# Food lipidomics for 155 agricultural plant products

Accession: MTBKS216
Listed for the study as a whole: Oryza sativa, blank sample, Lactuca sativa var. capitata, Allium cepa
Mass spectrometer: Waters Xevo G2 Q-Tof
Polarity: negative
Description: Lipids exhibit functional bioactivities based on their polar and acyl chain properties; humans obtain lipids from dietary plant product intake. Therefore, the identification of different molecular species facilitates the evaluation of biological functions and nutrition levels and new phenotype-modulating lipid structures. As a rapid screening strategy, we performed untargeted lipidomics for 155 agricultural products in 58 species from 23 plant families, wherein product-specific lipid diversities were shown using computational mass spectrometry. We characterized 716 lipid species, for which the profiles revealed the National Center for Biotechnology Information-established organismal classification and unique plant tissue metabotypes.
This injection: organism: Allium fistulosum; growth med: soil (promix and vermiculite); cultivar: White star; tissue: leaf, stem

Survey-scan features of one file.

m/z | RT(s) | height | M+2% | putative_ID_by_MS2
842.5930 | 342 | 1.6e3 | - |
799.6143 | 342 | 1.1e3 | - |
856.6171 | 342 | 9.0e2 | - |
109.0396 | 342 | 1.1e3 | - |
695.4760 | 343 | 1.0e3 | - |
585.5478 | 343 | 8.6e2 | - |
630.5452 | 343 | 1.2e3 | - |
797.6104 | 343 | 2.7e3 | - |
584.5426 | 344 | 1.9e3 | - |
933.6997 | 344 | 9.4e2 | 24 |
423.4214 | 344 | 6.3e3 | 7 |
916.7107 | 344 | 2.7e3 | - |
906.6845 | 344 | 1.8e3 | 62 |
1002.7548 | 344 | 9.2e2 | - |
824.6194 | 345 | 4.3e3 | 13 |
909.6963 | 345 | 1.1e3 | - |
869.6611 | 346 | 1.5e3 | - |
765.6201 | 346 | 1.5e3 | - |
812.6197 | 347 | 5.6e3 | 18 | PE 41:2, C46H88NO8P [M-H]-
910.5879 | 347 | 9.1e2 | - |
869.6488 | 348 | 2.5e3 | - |
1007.7347 | 349 | 2.3e3 | 25 |
870.6326 | 349 | 2.4e3 | - |
842.6030 | 349 | 1.4e3 | - |
557.5184 | 349 | 1.0e3 | - |
669.4529 | 349 | 9.2e2 | - |
602.5229 | 349 | 1.1e3 | - |
1079.7419 | 349 | 1.1e3 | - |
100.9323 | 350 | 1.9e3 | - |
556.5107 | 350 | 2.6e3 | - |
545.4594 | 350 | 2.0e3 | - |
746.6374 | 350 | 1.1e3 | - |
842.6200 | 351 | 1.9e3 | 20 |
745.6281 | 351 | 1.4e3 | - |
728.6393 | 351 | 3.6e3 | - |
698.6291 | 351 | 2.3e3 | - |
849.6295 | 351 | 1.1e3 | - |
671.4705 | 351 | 8.5e2 | - |
857.6560 | 352 | 8.7e3 | 18 |
682.6381 | 352 | 2.1e3 | - |
831.6367 | 352 | 2.1e3 | - |
718.6128 | 352 | 2.1e3 | 60 |
745.6348 | 352 | 2.1e3 | - |
780.5927 | 352 | 9.6e2 | - |
857.6499 | 352 | 1.0e4 | 16 |
847.6249 | 352 | 1.5e3 | - |
762.5934 | 354 | 1.1e3 | - |
848.6231 | 354 | 9.6e2 | - |
710.6315 | 355 | 1.4e4 | 15 | C43H84NO6-
870.6213 | 355 | 1.3e3 | - |
603.5184 | 355 | 1.6e3 | - |
740.6461 | 355 | 1.0e3 | - |
727.6235 | 356 | 4.7e3 | - |
700.6044 | 356 | 3.9e3 | - |
824.6092 | 356 | 3.4e3 | - |
883.6697 | 357 | 1.2e4 | 19 |
601.4853 | 357 | 1.1e4 | - |
873.6409 | 357 | 3.6e3 | 41 |
180.8395 | 357 | 1.2e3 | - |
598.5579 | 358 | 2.2e4 | 11 |
644.5638 | 358 | 1.1e4 | - |
178.8425 | 358 | 3.1e3 | - |
634.5363 | 358 | 2.0e3 | - |
978.7444 | 358 | 1.4e3 | - |
900.6665 | 358 | 9.5e2 | - |
845.6533 | 360 | 2.4e3 | - |
543.4801 | 360 | 9.8e2 | - |
926.5949 | 360 | 9.0e2 | - |
826.6327 | 361 | 1.9e4 | 18 | PE 42:2, C47H90NO8P [M-H]-
983.7367 | 361 | 1.6e3 | - |
559.4718 | 364 | 2.2e4 | - | C36H63O4-
869.5575 | 365 | 1.9e4 | 19 |
712.6437 | 366 | 1.5e4 | - | C43H86NO6-
702.6188 | 366 | 4.8e3 | - |
197.8072 | 366 | 1.2e3 | - |
729.6370 | 367 | 2.7e3 | 26 |
666.6389 | 367 | 2.1e3 | - |
764.6127 | 367 | 1.7e3 | 21 |
724.6395 | 369 | 1.4e3 | - |
850.6365 | 370 | 2.3e3 | - |
754.6574 | 370 | 1.5e3 | - |
876.6567 | 370 | 1.4e3 | - |
771.6482 | 370 | 1.0e3 | - |
859.6651 | 370 | 2.8e4 | 19 |
744.6299 | 371 | 1.0e3 | - |
849.6362 | 371 | 3.8e3 | - |
868.6251 | 371 | 8.6e2 | - |
749.6226 | 373 | 1.5e3 | - |
795.6250 | 373 | 2.8e3 | - |
785.6038 | 373 | 1.0e3 | - |
852.6357 | 373 | 1.0e3 | - |
748.6148 | 374 | 1.4e3 | - |
885.6825 | 375 | 2.4e3 | 26 |
869.5613 | 376 | 3.9e3 | - |
840.6516 | 376 | 2.2e3 | 25 |
875.6652 | 376 | 9.6e2 | - |
197.8070 | 378 | 1.1e3 | - |
158.9726 | 378 | 9.6e2 | - |
451.4526 | 378 | 1.2e4 | - |
573.4890 | 379 | 3.3e3 | 8 |
